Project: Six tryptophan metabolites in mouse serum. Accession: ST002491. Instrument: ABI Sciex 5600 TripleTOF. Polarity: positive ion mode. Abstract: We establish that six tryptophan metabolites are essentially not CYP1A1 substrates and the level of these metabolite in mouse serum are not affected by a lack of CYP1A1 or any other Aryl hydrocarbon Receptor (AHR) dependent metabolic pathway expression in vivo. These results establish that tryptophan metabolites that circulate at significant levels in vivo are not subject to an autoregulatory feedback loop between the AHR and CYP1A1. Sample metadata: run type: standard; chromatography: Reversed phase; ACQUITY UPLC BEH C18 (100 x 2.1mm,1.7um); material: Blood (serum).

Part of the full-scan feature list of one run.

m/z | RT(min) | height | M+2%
541.3967 | 2.58 | 7.1e1 | -
136.9256 | 2.58 | 6.5e1 | -
245.0786 | 2.58 | 4.8e1 | -
286.8322 | 2.58 | 4.5e1 | -
330.1988 | 2.62 | 2.3e2 | -
211.0592 | 2.62 | 2.2e2 | -
101.0596 | 2.62 | 1.6e2 | -
113.0603 | 2.62 | 1.6e2 | -
257.1015 | 2.62 | 1.5e2 | -
352.2402 | 2.62 | 1.4e2 | -
298.8777 | 2.62 | 1.3e2 | -
107.9509 | 2.62 | 1.2e2 | -
279.0952 | 2.62 | 1.2e2 | -
186.9806 | 2.62 | 1.2e2 | -
53.9390 | 2.62 | 7.9e1 | -
52.0058 | 2.62 | 5.4e1 | -
56.0496 | 2.62 | 4.6e1 | -
241.8839 | 2.73 | 1.3e2 | -
296.8620 | 2.73 | 1.2e2 | -
169.0478 | 2.73 | 9.8e1 | -
408.7930 | 2.73 | 9.3e1 | -
286.1358 | 2.73 | 9.0e1 | -
230.8903 | 2.73 | 7.8e1 | -
253.1818 | 2.73 | 7.6e1 | -
151.1112 | 2.73 | 6.8e1 | -
185.1154 | 2.73 | 6.7e1 | -
373.0985 | 2.77 | 2.0e2 | -
336.1321 | 2.77 | 1.9e2 | -
239.1612 | 2.77 | 1.5e2 | -
279.1828 | 2.77 | 1.4e2 | -
161.9720 | 2.77 | 1.3e2 | -
191.1046 | 2.77 | 1.2e2 | -
237.8648 | 2.77 | 1.2e2 | -
369.1982 | 2.77 | 1.1e2 | -
91.0139 | 2.77 | 9.7e1 | -
118.9397 | 2.77 | 9.6e1 | -
95.9729 | 2.77 | 8.6e1 | -
229.1050 | 2.77 | 8.6e1 | -
121.0274 | 2.77 | 6.5e1 | -
125.9641 | 2.77 | 5.9e1 | -
